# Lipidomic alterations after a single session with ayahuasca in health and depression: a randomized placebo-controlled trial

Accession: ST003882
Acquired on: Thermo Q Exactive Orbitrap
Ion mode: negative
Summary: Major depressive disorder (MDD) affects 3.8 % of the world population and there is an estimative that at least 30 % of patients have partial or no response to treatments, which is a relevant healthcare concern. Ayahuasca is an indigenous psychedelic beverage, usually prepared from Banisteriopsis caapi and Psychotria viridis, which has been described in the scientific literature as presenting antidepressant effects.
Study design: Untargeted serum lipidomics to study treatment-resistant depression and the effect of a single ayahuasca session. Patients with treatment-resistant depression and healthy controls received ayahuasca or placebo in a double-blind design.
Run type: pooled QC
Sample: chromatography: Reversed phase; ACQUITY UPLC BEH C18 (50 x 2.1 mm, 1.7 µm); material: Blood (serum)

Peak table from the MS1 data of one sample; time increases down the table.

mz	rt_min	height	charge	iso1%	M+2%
753.568	13.46	2.4e5	-	-	-
395.184	13.46	1.6e5	-	-	-
536.974	13.48	4.1e5	-	-	-
276.931	13.48	3.0e5	-	-	-
425.040	13.48	2.4e5	-	-	-
508.937	13.48	2.3e5	-	-	-
345.192	13.48	1.4e5	-	-	-
301.129	13.48	1.4e5	-	-	-
157.035	13.49	3.3e5	-	-	-
478.229	13.49	2.7e5	-	-	-
213.016	13.49	2.7e5	-	-	-
630.958	13.49	2.7e5	-	-	-
313.165	13.49	2.5e5	-	-	-
459.260	13.49	2.5e5	-	-	-
467.205	13.49	2.5e5	-	-	-
452.214	13.49	2.4e5	-	-	-
353.137	13.49	2.3e5	-	-	-
666.995	13.49	2.2e5	-	-	-
255.124	13.49	2.2e5	-	-	-
285.033	13.49	2.2e5	-	-	-
503.024	13.49	2.1e5	-	-	-
113.061	13.49	1.7e5	-	-	-
459.001	13.50	4.1e5	-	-	-
363.008	13.50	3.3e5	-	-	-
380.005	13.50	2.5e5	-	-	-
566.282	13.50	2.1e5	-	-	-
403.233	13.50	2.0e5	-	-	-
757.998	13.50	1.9e5	-	-	-
758.958	13.50	1.7e5	-	-	-
340.203	13.50	1.4e5	-	-	-
550.251	13.50	1.3e5	-	-	-
451.211	13.51	4.0e5	-	-	-
691.974	13.51	3.1e5	-	-	-
502.028	13.51	2.5e5	-	-	-
371.171	13.51	2.3e5	-	-	-
535.957	13.51	2.3e5	-	-	-
239.129	13.51	2.0e5	-	-	-
552.266	13.51	1.7e5	-	-	-
508.240	13.51	1.6e5	-	-	-
227.093	13.51	1.6e5	-	-	-
